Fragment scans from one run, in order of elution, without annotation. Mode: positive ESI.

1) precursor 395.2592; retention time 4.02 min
69.0702 [15];
81.0700 [28];
93.0700 [18];
95.0855 [22];
105.0700 [15];
107.0856 [34];
109.1014 [17];
119.0857 [16];
121.1015 [22];
125.0963 [35];
127.1119 [22];
133.1015 [20];
135.0807 [15];
145.1014 [21];
147.1171 [17];
149.0962 [16];
153.0911 [19];
155.1067 [19];
159.1168 [14];
165.0910 [19];
319.1904 [14];
395.2574 [100]

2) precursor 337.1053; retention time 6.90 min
55.0548 [5];
57.0704 [5];
64.9778 [13];
69.0702 [6];
70.0310 [4];
90.9767 [12];
91.8884 [7];
95.0856 [7];
135.0032 [10];
142.1227 [5];
184.8893 [13];
199.8990 [5];
324.9370 [6];
337.1047 [100]

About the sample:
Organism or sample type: Homo sapiens
Instrument: Q Exactive
Study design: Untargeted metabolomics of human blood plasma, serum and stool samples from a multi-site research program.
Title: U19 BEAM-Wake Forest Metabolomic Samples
